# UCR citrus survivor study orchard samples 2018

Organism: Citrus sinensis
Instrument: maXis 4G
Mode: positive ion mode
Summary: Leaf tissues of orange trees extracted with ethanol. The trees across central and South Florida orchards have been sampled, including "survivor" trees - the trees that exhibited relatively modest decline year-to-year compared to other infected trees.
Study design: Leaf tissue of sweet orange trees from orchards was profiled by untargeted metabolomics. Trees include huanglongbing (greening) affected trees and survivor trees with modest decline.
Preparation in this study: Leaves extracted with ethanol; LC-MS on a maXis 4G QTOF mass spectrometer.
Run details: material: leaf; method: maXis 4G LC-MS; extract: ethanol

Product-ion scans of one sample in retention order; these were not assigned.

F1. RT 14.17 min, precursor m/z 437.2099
Masse 437.211, Int. 100 | Masse 435.195, Int. 42 | Masse 435.225, Int. 36 | Masse 137.056, Int. 27 | Masse 235.135, Int. 24 | Masse 165.057, Int. 20 | Masse 220.111, Int. 19 | Masse 291.154, Int. 17 | Masse 435.274, Int. 17 | Masse 283.115, Int. 16

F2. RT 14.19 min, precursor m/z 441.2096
Masse 441.208, Int. 100 | Masse 439.230, Int. 92 | Masse 123.041, Int. 43 | Masse 237.113, Int. 24 | Masse 251.123, Int. 18 | Masse 179.068, Int. 17 | Masse 181.082, Int. 17 | Masse 311.149, Int. 17 | Masse 267.121, Int. 14 | Masse 137.056, Int. 14

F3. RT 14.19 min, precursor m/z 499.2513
Masse 499.251, Int. 100 | Masse 497.270, Int. 60 | Masse 497.237, Int. 58 | Masse 209.082, Int. 33 | Masse 123.042, Int. 33 | Masse 295.150, Int. 31 | Masse 251.126, Int. 26 | Masse 227.056, Int. 25 | Masse 237.106, Int. 25 | Masse 497.323, Int. 23

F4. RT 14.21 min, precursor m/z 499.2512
Masse 499.251, Int. 100 | Masse 497.271, Int. 71 | Masse 497.236, Int. 53 | Masse 367.170, Int. 26 | Masse 209.076, Int. 23 | Masse 361.153, Int. 21 | Masse 237.106, Int. 20 | Masse 121.062, Int. 19 | Masse 183.063, Int. 19 | Masse 496.295, Int. 19

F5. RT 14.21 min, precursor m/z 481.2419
Masse 251.065, Int. 100 | Masse 481.239, Int. 86 | Masse 479.260, Int. 60 | Masse 479.238, Int. 49 | Masse 345.246, Int. 46 | Masse 197.079, Int. 28 | Masse 149.871, Int. 24 | Masse 208.900, Int. 23 | Masse 181.082, Int. 23 | Masse 211.085, Int. 23

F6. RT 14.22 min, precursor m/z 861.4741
Masse 861.486, Int. 100 | Masse 181.085, Int. 27 | Masse 584.259, Int. 25 | Masse 583.233, Int. 22 | Masse 606.254, Int. 20 | Masse 601.277, Int. 19 | Masse 639.494, Int. 19 | Masse 184.992, Int. 19 | Masse 247.248, Int. 19 | Masse 603.884, Int. 19

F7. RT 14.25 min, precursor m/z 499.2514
Masse 499.255, Int. 100 | Masse 497.228, Int. 87 | Masse 123.043, Int. 67 | Masse 497.270, Int. 44 | Masse 267.124, Int. 42 | Masse 161.099, Int. 27 | Masse 259.113, Int. 27 | Masse 235.108, Int. 26 | Masse 137.055, Int. 24 | Masse 496.268, Int. 24

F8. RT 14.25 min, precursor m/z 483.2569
Masse 481.241, Int. 100 | Masse 295.149, Int. 70 | Masse 181.084, Int. 60 | Masse 237.106, Int. 54 | Masse 137.063, Int. 51 | Masse 123.041, Int. 47 | Masse 345.242, Int. 45 | Masse 409.229, Int. 41 | Masse 90.973, Int. 41 | Masse 243.179, Int. 37

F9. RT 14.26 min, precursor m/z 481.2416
Masse 251.069, Int. 100 | Masse 481.238, Int. 99 | Masse 479.232, Int. 58 | Masse 252.070, Int. 48 | Masse 269.077, Int. 39 | Masse 121.062, Int. 36 | Masse 351.178, Int. 33 | Masse 251.127, Int. 32 | Masse 123.039, Int. 31 | Masse 237.111, Int. 29

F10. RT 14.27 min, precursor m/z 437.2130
Masse 437.212, Int. 100 | Masse 237.111, Int. 48 | Masse 435.223, Int. 45 | Masse 267.118, Int. 29 | Masse 435.312, Int. 19 | Masse 377.155, Int. 19 | Masse 337.161, Int. 19 | Masse 209.080, Int. 18 | Masse 297.144, Int. 17 | Masse 377.195, Int. 17

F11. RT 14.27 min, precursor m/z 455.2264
Masse 455.229, Int. 100 | Masse 137.055, Int. 51 | Masse 453.235, Int. 48 | Masse 453.201, Int. 48 | Masse 123.044, Int. 41 | Masse 181.084, Int. 32 | Masse 453.335, Int. 30 | Masse 237.110, Int. 27 | Masse 165.053, Int. 26 | Masse 194.094, Int. 26

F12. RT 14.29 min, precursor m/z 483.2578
Masse 483.257, Int. 100 | Masse 481.239, Int. 74 | Masse 295.156, Int. 23 | Masse 251.126, Int. 20 | Masse 163.071, Int. 19 | Masse 137.054, Int. 18 | Masse 195.096, Int. 16 | Masse 213.056, Int. 15 | Masse 238.113, Int. 14 | Masse 179.070, Int. 13

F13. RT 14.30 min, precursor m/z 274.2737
Masse 274.276, Int. 100 | Masse 172.075, Int. 39 | Masse 202.086, Int. 31 | Masse 117.055, Int. 15 | Masse 256.129, Int. 11 | Masse 255.259, Int. 11 | Masse 224.110, Int. 10 | Masse 200.070, Int. 9 | Masse 99.043, Int. 9 | Masse 216.127, Int. 9

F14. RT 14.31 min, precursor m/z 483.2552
Masse 481.238, Int. 100 | Masse 481.275, Int. 56 | Masse 295.153, Int. 45 | Masse 483.259, Int. 44 | Masse 197.080, Int. 23 | Masse 137.060, Int. 23 | Masse 179.068, Int. 22 | Masse 181.091, Int. 22 | Masse 314.164, Int. 21 | Masse 122.101, Int. 19

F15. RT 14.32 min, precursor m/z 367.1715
Masse 367.176, Int. 100 | Masse 365.197, Int. 70 | Masse 123.041, Int. 68 | Masse 365.157, Int. 66 | Masse 137.057, Int. 41 | Masse 295.151, Int. 39 | Masse 237.114, Int. 39 | Masse 179.073, Int. 32 | Masse 181.077, Int. 27 | Masse 125.023, Int. 27

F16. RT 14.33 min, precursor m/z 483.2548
Masse 481.238, Int. 100 | Masse 483.260, Int. 65 | Masse 181.083, Int. 28 | Masse 209.080, Int. 22 | Masse 239.096, Int. 21 | Masse 253.103, Int. 17 | Masse 421.219, Int. 14 | Masse 481.342, Int. 14 | Masse 480.250, Int. 14 | Masse 163.073, Int. 13

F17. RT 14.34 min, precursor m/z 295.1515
Masse 295.151, Int. 100 | Masse 237.109, Int. 41 | Masse 293.164, Int. 17 | Masse 123.040, Int. 15 | Masse 181.082, Int. 13 | Masse 195.100, Int. 13 | Masse 177.090, Int. 11 | Masse 179.069, Int. 11 | Masse 236.130, Int. 10 | Masse 221.117, Int. 10

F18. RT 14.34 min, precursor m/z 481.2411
Masse 251.068, Int. 100 | Masse 481.247, Int. 70 | Masse 181.081, Int. 39 | Masse 123.041, Int. 34 | Masse 353.185, Int. 30 | Masse 479.229, Int. 22 | Masse 479.303, Int. 17 | Masse 226.955, Int. 17 | Masse 408.169, Int. 15 | Masse 209.074, Int. 14

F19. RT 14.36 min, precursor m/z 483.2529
Masse 481.235, Int. 100 | Masse 123.042, Int. 48 | Masse 237.114, Int. 43 | Masse 137.054, Int. 28 | Masse 253.067, Int. 28 | Masse 181.076, Int. 27 | Masse 221.118, Int. 22 | Masse 252.065, Int. 22 | Masse 194.057, Int. 21 | Masse 193.086, Int. 19

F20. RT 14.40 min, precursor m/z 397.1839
Masse 395.206, Int. 100 | Masse 123.039, Int. 29 | Masse 395.158, Int. 23 | Masse 126.023, Int. 20 | Masse 377.328, Int. 20 | Masse 137.059, Int. 20 | Masse 197.080, Int. 18 | Masse 179.072, Int. 17 | Masse 181.077, Int. 17 | Masse 266.107, Int. 17

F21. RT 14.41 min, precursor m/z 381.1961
Masse 313.144, Int. 100 | Masse 257.083, Int. 42 | Masse 271.099, Int. 34 | Masse 379.171, Int. 34 | Masse 379.199, Int. 28 | Masse 209.081, Int. 25 | Masse 379.235, Int. 24 | Masse 253.109, Int. 24 | Masse 321.166, Int. 24 | Masse 255.114, Int. 23

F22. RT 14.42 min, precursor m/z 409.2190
Masse 409.220, Int. 100 | Masse 407.199, Int. 63 | Masse 407.287, Int. 25 | Masse 137.058, Int. 20 | Masse 347.186, Int. 20 | Masse 279.122, Int. 16 | Masse 195.107, Int. 16 | Masse 153.051, Int. 15 | Masse 347.265, Int. 15 | Masse 367.051, Int. 13

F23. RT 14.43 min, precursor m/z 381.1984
Masse 313.145, Int. 100 | Masse 216.040, Int. 38 | Masse 379.183, Int. 33 | Masse 137.058, Int. 29 | Masse 215.036, Int. 29 | Masse 314.150, Int. 24 | Masse 207.101, Int. 19 | Masse 251.126, Int. 19 | Masse 257.082, Int. 19 | Masse 379.235, Int. 19

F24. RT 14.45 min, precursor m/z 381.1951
Masse 313.143, Int. 100 | Masse 381.192, Int. 72 | Masse 379.180, Int. 40 | Masse 257.079, Int. 28 | Masse 271.094, Int. 23 | Masse 137.059, Int. 23 | Masse 314.151, Int. 21 | Masse 295.156, Int. 17 | Masse 123.039, Int. 17 | Masse 125.022, Int. 16

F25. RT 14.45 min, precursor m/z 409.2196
Masse 407.202, Int. 100 | Masse 181.086, Int. 50 | Masse 237.114, Int. 42 | Masse 195.099, Int. 41 | Masse 347.186, Int. 31 | Masse 319.149, Int. 30 | Masse 407.155, Int. 29 | Masse 407.280, Int. 25 | Masse 349.167, Int. 23 | Masse 289.180, Int. 22

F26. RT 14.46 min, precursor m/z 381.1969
Masse 313.147, Int. 100 | Masse 379.176, Int. 45 | Masse 379.238, Int. 37 | Masse 175.044, Int. 33 | Masse 121.063, Int. 30 | Masse 321.165, Int. 30 | Masse 251.127, Int. 26 | Masse 214.067, Int. 25 | Masse 197.073, Int. 25 | Masse 249.111, Int. 24

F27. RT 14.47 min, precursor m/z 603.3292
Masse 349.140, Int. 100 | Masse 345.241, Int. 76 | Masse 243.169, Int. 63 | Masse 601.529, Int. 42 | Masse 81.030, Int. 29 | Masse 346.243, Int. 24 | Masse 157.032, Int. 20 | Masse 123.040, Int. 20 | Masse 295.154, Int. 20 | Masse 601.323, Int. 20

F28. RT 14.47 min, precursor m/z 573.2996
Masse 345.241, Int. 100 | Masse 349.144, Int. 52 | Masse 243.168, Int. 46 | Masse 571.266, Int. 45 | Masse 255.110, Int. 26 | Masse 141.065, Int. 25 | Masse 90.980, Int. 20 | Masse 195.104, Int. 20 | Masse 571.509, Int. 20 | Masse 249.010, Int. 19

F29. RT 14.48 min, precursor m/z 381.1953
Masse 313.141, Int. 100 | Masse 379.179, Int. 28 | Masse 197.079, Int. 19 | Masse 379.208, Int. 19 | Masse 257.083, Int. 17 | Masse 255.122, Int. 15 | Masse 229.090, Int. 14 | Masse 163.067, Int. 11 | Masse 223.097, Int. 11 | Masse 90.977, Int. 11

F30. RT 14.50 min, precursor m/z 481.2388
Masse 251.069, Int. 100 | Masse 479.220, Int. 23 | Masse 481.234, Int. 20 | Masse 252.072, Int. 18 | Masse 269.083, Int. 15 | Masse 123.042, Int. 14 | Masse 226.948, Int. 13 | Masse 479.284, Int. 11 | Masse 293.137, Int. 10 | Masse 235.131, Int. 9

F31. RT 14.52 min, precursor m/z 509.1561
Masse 281.079, Int. 100 | Masse 251.066, Int. 33 | Masse 269.073, Int. 11 | Masse 299.092, Int. 10 | Masse 282.087, Int. 7 | Masse 507.298, Int. 7 | Masse 177.088, Int. 6 | Masse 166.120, Int. 5 | Masse 364.234, Int. 5 | Masse 192.182, Int. 5

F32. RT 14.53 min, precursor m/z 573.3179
Masse 345.238, Int. 100 | Masse 349.145, Int. 99 | Masse 571.271, Int. 46 | Masse 81.029, Int. 38 | Masse 571.461, Int. 27 | Masse 137.056, Int. 26 | Masse 571.225, Int. 25 | Masse 571.513, Int. 24 | Masse 125.060, Int. 23 | Masse 200.945, Int. 19

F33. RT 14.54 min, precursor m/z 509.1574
Masse 281.077, Int. 100 | Masse 251.068, Int. 76 | Masse 507.251, Int. 34 | Masse 507.291, Int. 33 | Masse 282.084, Int. 24 | Masse 265.105, Int. 23 | Masse 226.947, Int. 23 | Masse 252.076, Int. 22 | Masse 263.127, Int. 18 | Masse 447.234, Int. 17

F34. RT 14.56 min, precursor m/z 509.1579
Masse 281.077, Int. 100 | Masse 251.067, Int. 80 | Masse 226.949, Int. 24 | Masse 306.892, Int. 20 | Masse 280.135, Int. 18 | Masse 299.091, Int. 17 | Masse 269.078, Int. 14 | Masse 282.085, Int. 13 | Masse 309.186, Int. 13 | Masse 507.333, Int. 12

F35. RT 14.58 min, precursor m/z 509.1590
Masse 281.076, Int. 100 | Masse 251.073, Int. 41 | Masse 226.951, Int. 34 | Masse 90.981, Int. 24 | Masse 299.091, Int. 17 | Masse 282.086, Int. 17 | Masse 507.380, Int. 17 | Masse 507.340, Int. 15 | Masse 253.111, Int. 14 | Masse 371.823, Int. 13

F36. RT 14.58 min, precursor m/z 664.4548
Masse 664.457, Int. 100 | Masse 158.964, Int. 17 | Masse 396.217, Int. 16 | Masse 90.977, Int. 14 | Masse 403.191, Int. 11 | Masse 184.887, Int. 11 | Masse 397.214, Int. 9 | Masse 345.236, Int. 9 | Masse 226.954, Int. 8 | Masse 125.058, Int. 8

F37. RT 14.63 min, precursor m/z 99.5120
Masse 88.004, Int. 100 | Masse 97.009, Int. 89 | Masse 98.006, Int. 31 | Masse 89.001, Int. 24 | Masse 78.998, Int. 9 | Masse 92.999, Int. 6 | Masse 84.993, Int. 6 | Masse 89.999, Int. 6 | Masse 79.996, Int. 5

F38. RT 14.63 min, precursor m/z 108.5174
Masse 96.011, Int. 100 | Masse 87.004, Int. 96 | Masse 97.009, Int. 85 | Masse 98.013, Int. 68 | Masse 88.002, Int. 64 | Masse 82.994, Int. 43 | Masse 85.004, Int. 36 | Masse 107.017, Int. 29 | Masse 77.998, Int. 21 | Masse 96.986, Int. 7

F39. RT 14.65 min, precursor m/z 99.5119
Masse 97.009, Int. 100 | Masse 88.004, Int. 80 | Masse 98.006, Int. 47 | Masse 89.002, Int. 27 | Masse 79.997, Int. 12 | Masse 78.999, Int. 10 | Masse 87.002, Int. 8 | Masse 83.996, Int. 6 | Masse 93.999, Int. 5

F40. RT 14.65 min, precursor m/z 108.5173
Masse 87.004, Int. 100 | Masse 96.008, Int. 66 | Masse 97.010, Int. 26 | Masse 98.013, Int. 23 | Masse 77.998, Int. 22 | Masse 88.006, Int. 15 | Masse 99.947, Int. 12 | Masse 89.009, Int. 11 | Masse 86.007, Int. 10 | Masse 82.997, Int. 10

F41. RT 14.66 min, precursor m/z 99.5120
Masse 97.010, Int. 100 | Masse 88.004, Int. 68 | Masse 98.006, Int. 59 | Masse 87.003, Int. 39 | Masse 78.999, Int. 29 | Masse 89.002, Int. 26 | Masse 77.998, Int. 12 | Masse 96.008, Int. 11 | Masse 93.001, Int. 10 | Masse 83.997, Int. 6

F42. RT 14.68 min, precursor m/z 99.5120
Masse 97.009, Int. 100 | Masse 88.004, Int. 80 | Masse 98.006, Int. 64 | Masse 87.005, Int. 29 | Masse 89.003, Int. 25 | Masse 96.009, Int. 20 | Masse 84.994, Int. 19 | Masse 78.999, Int. 14 | Masse 97.990, Int. 13 | Masse 78.000, Int. 12

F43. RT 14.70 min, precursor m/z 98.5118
Masse 87.004, Int. 100 | Masse 96.010, Int. 46 | Masse 97.010, Int. 20 | Masse 77.998, Int. 18 | Masse 88.005, Int. 16 | Masse 82.998, Int. 4

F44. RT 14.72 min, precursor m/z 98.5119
Masse 96.010, Int. 100 | Masse 87.004, Int. 96 | Masse 77.999, Int. 34 | Masse 97.009, Int. 12 | Masse 88.006, Int. 9 | Masse 86.007, Int. 7 | Masse 78.999, Int. 5

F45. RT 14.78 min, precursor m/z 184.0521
Masse 141.959, Int. 100 | Masse 97.969, Int. 55 | Masse 159.969, Int. 51 | Masse 113.963, Int. 35 | Masse 170.041, Int. 22 | Masse 161.037, Int. 22 | Masse 128.950, Int. 17 | Masse 160.015, Int. 12 | Masse 182.051, Int. 10 | Masse 172.027, Int. 9

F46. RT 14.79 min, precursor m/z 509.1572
Masse 281.078, Int. 100 | Masse 251.067, Int. 56 | Masse 282.083, Int. 15 | Masse 252.070, Int. 12 | Masse 299.090, Int. 10 | Masse 269.080, Int. 7 | Masse 401.116, Int. 5

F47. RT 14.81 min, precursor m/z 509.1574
Masse 281.078, Int. 100 | Masse 251.068, Int. 44 | Masse 282.081, Int. 21 | Masse 299.088, Int. 20 | Masse 269.083, Int. 7 | Masse 283.087, Int. 5 | Masse 252.072, Int. 5 | Masse 401.116, Int. 4

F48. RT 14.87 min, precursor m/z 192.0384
Masse 185.059, Int. 100 | Masse 192.038, Int. 97 | Masse 172.024, Int. 95 | Masse 128.952, Int. 89 | Masse 160.018, Int. 69 | Masse 189.057, Int. 61 | Masse 135.042, Int. 43 | Masse 146.960, Int. 39 | Masse 149.952, Int. 38 | Masse 131.975, Int. 37

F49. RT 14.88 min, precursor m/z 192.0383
Masse 128.953, Int. 100 | Masse 172.026, Int. 85 | Masse 160.016, Int. 68 | Masse 192.039, Int. 66 | Masse 146.964, Int. 50 | Masse 129.954, Int. 41 | Masse 131.974, Int. 40 | Masse 175.038, Int. 40 | Masse 128.062, Int. 39 | Masse 190.036, Int. 38

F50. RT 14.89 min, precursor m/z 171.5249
Masse 160.017, Int. 100 | Masse 84.958, Int. 59 | Masse 130.008, Int. 58 | Masse 132.003, Int. 49 | Masse 130.966, Int. 45 | Masse 128.063, Int. 39 | Masse 150.012, Int. 32 | Masse 149.943, Int. 31 | Masse 161.040, Int. 29 | Masse 139.968, Int. 26

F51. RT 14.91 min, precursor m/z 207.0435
Masse 122.104, Int. 100 | Masse 143.996, Int. 95 | Masse 146.963, Int. 92 | Masse 84.960, Int. 83 | Masse 125.983, Int. 67 | Masse 175.027, Int. 66 | Masse 113.963, Int. 65 | Masse 200.044, Int. 62 | Masse 186.037, Int. 50 | Masse 96.087, Int. 49

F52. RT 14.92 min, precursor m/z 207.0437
Masse 125.986, Int. 100 | Masse 185.060, Int. 87 | Masse 84.959, Int. 84 | Masse 207.041, Int. 66 | Masse 200.048, Int. 48 | Masse 115.054, Int. 46 | Masse 141.983, Int. 38 | Masse 126.983, Int. 34 | Masse 175.022, Int. 34 | Masse 143.998, Int. 32

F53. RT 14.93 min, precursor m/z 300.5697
Masse 175.037, Int. 100 | Masse 213.055, Int. 79 | Masse 231.103, Int. 69 | Masse 214.060, Int. 28 | Masse 147.043, Int. 26 | Masse 187.035, Int. 23 | Masse 182.070, Int. 19 | Masse 260.036, Int. 18 | Masse 186.061, Int. 18 | Masse 176.041, Int. 17

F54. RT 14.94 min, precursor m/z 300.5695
Masse 175.039, Int. 100 | Masse 213.056, Int. 62 | Masse 231.102, Int. 51 | Masse 243.066, Int. 30 | Masse 185.061, Int. 26 | Masse 229.083, Int. 23 | Masse 228.079, Int. 22 | Masse 254.895, Int. 17 | Masse 187.040, Int. 13 | Masse 218.868, Int. 13

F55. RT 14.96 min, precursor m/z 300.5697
Masse 213.055, Int. 100 | Masse 175.039, Int. 84 | Masse 231.101, Int. 58 | Masse 214.059, Int. 31 | Masse 228.079, Int. 23 | Masse 243.066, Int. 19 | Masse 275.054, Int. 18 | Masse 187.037, Int. 13 | Masse 185.061, Int. 13 | Masse 229.085, Int. 12

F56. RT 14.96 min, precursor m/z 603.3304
Masse 345.241, Int. 100 | Masse 349.140, Int. 64 | Masse 213.055, Int. 32 | Masse 243.173, Int. 28 | Masse 346.244, Int. 26 | Masse 386.109, Int. 12 | Masse 374.008, Int. 12 | Masse 491.145, Int. 11 | Masse 125.056, Int. 10 | Masse 214.058, Int. 9

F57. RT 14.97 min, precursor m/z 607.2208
Masse 349.141, Int. 100 | Masse 350.145, Int. 19 | Masse 346.243, Int. 15 | Masse 386.110, Int. 10 | Masse 345.238, Int. 10 | Masse 491.142, Int. 8 | Masse 213.052, Int. 7 | Masse 259.095, Int. 5

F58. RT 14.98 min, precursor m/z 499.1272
Masse 385.089, Int. 100 | Masse 394.094, Int. 60 | Masse 213.054, Int. 50 | Masse 243.065, Int. 41 | Masse 259.096, Int. 31 | Masse 229.088, Int. 26 | Masse 200.046, Int. 18 | Masse 386.095, Int. 17 | Masse 384.099, Int. 16 | Masse 267.101, Int. 15

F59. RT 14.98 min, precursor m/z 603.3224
Masse 345.241, Int. 100 | Masse 349.141, Int. 42 | Masse 213.055, Int. 40 | Masse 346.245, Int. 20 | Masse 243.174, Int. 19 | Masse 228.077, Int. 11 | Masse 125.056, Int. 9 | Masse 491.144, Int. 9 | Masse 281.078, Int. 7 | Masse 229.086, Int. 6

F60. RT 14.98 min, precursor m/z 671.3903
Masse 349.140, Int. 100 | Masse 345.242, Int. 75 | Masse 346.245, Int. 29 | Masse 350.146, Int. 20 | Masse 243.173, Int. 17 | Masse 125.058, Int. 9 | Masse 347.248, Int. 5 | Masse 147.116, Int. 5

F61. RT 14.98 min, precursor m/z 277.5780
Masse 265.051, Int. 100 | Masse 274.056, Int. 86 | Masse 213.054, Int. 56 | Masse 256.045, Int. 38 | Masse 229.087, Int. 19 | Masse 185.060, Int. 16 | Masse 275.067, Int. 16 | Masse 175.039, Int. 13 | Masse 183.075, Int. 12 | Masse 264.053, Int. 11

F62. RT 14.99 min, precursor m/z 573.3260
Masse 345.240, Int. 100 | Masse 349.141, Int. 36 | Masse 243.174, Int. 22 | Masse 213.054, Int. 14 | Masse 346.245, Int. 14 | Masse 81.032, Int. 11 | Masse 125.057, Int. 8 | Masse 183.100, Int. 6 | Masse 347.022, Int. 5 | Masse 346.012, Int. 4

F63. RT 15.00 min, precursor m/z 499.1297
Masse 385.091, Int. 100 | Masse 394.097, Int. 82 | Masse 259.096, Int. 81 | Masse 229.086, Int. 48 | Masse 243.067, Int. 34 | Masse 499.126, Int. 22 | Masse 213.054, Int. 17 | Masse 395.100, Int. 15 | Masse 302.995, Int. 15 | Masse 267.103, Int. 15

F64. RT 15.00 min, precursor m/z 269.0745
Masse 266.072, Int. 100 | Masse 257.067, Int. 61 | Masse 185.066, Int. 42 | Masse 84.959, Int. 26 | Masse 229.083, Int. 24 | Masse 201.005, Int. 23 | Masse 258.068, Int. 22 | Masse 167.106, Int. 21 | Masse 135.083, Int. 21 | Masse 155.093, Int. 21

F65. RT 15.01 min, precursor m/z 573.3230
Masse 345.240, Int. 100 | Masse 349.141, Int. 45 | Masse 243.172, Int. 31 | Masse 346.245, Int. 20 | Masse 125.058, Int. 16 | Masse 213.053, Int. 10 | Masse 81.031, Int. 8 | Masse 244.174, Int. 5 | Masse 251.068, Int. 5 | Masse 183.099, Int. 4

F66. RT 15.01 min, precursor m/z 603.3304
Masse 345.241, Int. 100 | Masse 349.141, Int. 41 | Masse 213.055, Int. 30 | Masse 346.244, Int. 19 | Masse 243.173, Int. 18 | Masse 228.080, Int. 13 | Masse 281.080, Int. 10 | Masse 491.139, Int. 9 | Masse 374.008, Int. 9 | Masse 229.086, Int. 8

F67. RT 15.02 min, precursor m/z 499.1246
Masse 385.091, Int. 100 | Masse 259.097, Int. 81 | Masse 394.094, Int. 74 | Masse 229.085, Int. 60 | Masse 499.131, Int. 49 | Masse 243.066, Int. 40 | Masse 213.054, Int. 30 | Masse 268.103, Int. 28 | Masse 386.094, Int. 18 | Masse 476.139, Int. 17
